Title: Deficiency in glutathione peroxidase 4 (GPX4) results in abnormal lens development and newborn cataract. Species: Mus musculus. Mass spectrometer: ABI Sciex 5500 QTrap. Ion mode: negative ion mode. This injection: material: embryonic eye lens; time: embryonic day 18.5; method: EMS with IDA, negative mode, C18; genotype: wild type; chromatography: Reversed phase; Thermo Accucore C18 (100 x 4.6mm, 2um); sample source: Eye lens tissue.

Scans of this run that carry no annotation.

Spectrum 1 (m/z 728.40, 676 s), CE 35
330.42; 46.4 | 339.96; 33.0 | 354.24; 46.4 | 374.41; 43.3 | 406.34; 43.3 |
430.39; 45.4 | 455.45; 40.2 | 504.36; 49.5 | 688.70; 55.7 | 728.69; 100.0

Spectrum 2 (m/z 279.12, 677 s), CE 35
128.25; 17.2 | 162.46; 15.6 | 174.22; 28.1 | 190.32; 19.5 | 192.43; 40.6 |
215.22; 23.4 | 218.20; 32.8 | 232.36; 68.0 | 238.42; 100.0 | 258.45; 43.0

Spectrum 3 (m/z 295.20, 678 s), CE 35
170.18; 28.1 | 206.36; 20.7 | 210.36; 78.0 | 216.62; 32.9 | 230.40; 98.8 |
234.19; 100.0 | 254.34; 90.2 | 266.39; 25.6 | 274.51; 95.1 | 295.55; 31.7

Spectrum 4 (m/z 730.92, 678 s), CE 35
394.35; 19.6 | 456.37; 20.3 | 462.23; 22.5 | 506.60; 30.4 | 526.60; 35.5 |
590.61; 22.5 | 606.58; 20.3 | 650.66; 34.1 | 710.74; 25.4 | 730.81; 100.0

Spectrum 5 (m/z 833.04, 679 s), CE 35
340.69; 31.6 | 354.42; 33.5 | 358.56; 38.0 | 360.47; 43.0 | 472.64; 41.8 |
510.57; 47.5 | 532.45; 28.5 | 546.41; 31.6 | 792.76; 28.5 | 832.84; 100.0

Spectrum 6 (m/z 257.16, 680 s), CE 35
140.40; 9.4 | 152.24; 6.9 | 154.26; 100.0 | 192.33; 10.8 | 196.31; 76.9 |
197.15; 6.5 | 210.60; 14.8 | 216.32; 16.7 | 236.25; 21.7 | 238.53; 19.0

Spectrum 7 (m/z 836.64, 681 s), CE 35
330.60; 6.9 | 390.83; 18.2 | 416.61; 9.1 | 417.63; 12.8 | 476.52; 7.9 |
488.19; 4.4 | 552.82; 4.7 | 579.86; 8.4 | 618.42; 5.9 | 836.28; 100.0

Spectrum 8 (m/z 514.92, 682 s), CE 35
302.44; 57.2 | 304.61; 36.6 | 330.45; 66.1 | 350.31; 45.6 | 370.45; 27.7 |
390.37; 56.2 | 454.41; 33.6 | 474.55; 31.9 | 494.44; 57.5 | 514.52; 100.0

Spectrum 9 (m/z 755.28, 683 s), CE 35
302.51; 100.0 | 378.48; 61.4 | 426.70; 56.8 | 450.43; 65.9 | 461.61; 56.8 |
554.70; 63.6 | 570.59; 97.7 | 588.53; 63.6 | 674.59; 61.4 | 694.69; 75.0

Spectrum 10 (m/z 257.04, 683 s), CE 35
146.28; 7.2 | 154.30; 57.6 | 172.48; 8.6 | 196.37; 100.0 | 197.22; 10.8 |
208.26; 20.1 | 210.48; 13.7 | 216.24; 11.4 | 236.58; 16.7 | 238.47; 17.1

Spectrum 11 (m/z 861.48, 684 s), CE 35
240.80; 2.6 | 280.65; 1.6 | 314.60; 3.9 | 336.60; 3.5 | 416.63; 57.0 |
434.52; 5.7 | 578.82; 18.5 | 596.89; 5.3 | 861.31; 100.0

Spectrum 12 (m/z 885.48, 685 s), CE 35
222.48; 2.6 | 282.83; 6.1 | 302.58; 48.5 | 314.72; 7.2 | 418.72; 69.2 |
438.74; 9.1 | 580.87; 35.3 | 598.99; 16.8 | 600.96; 4.8 | 885.32; 100.0
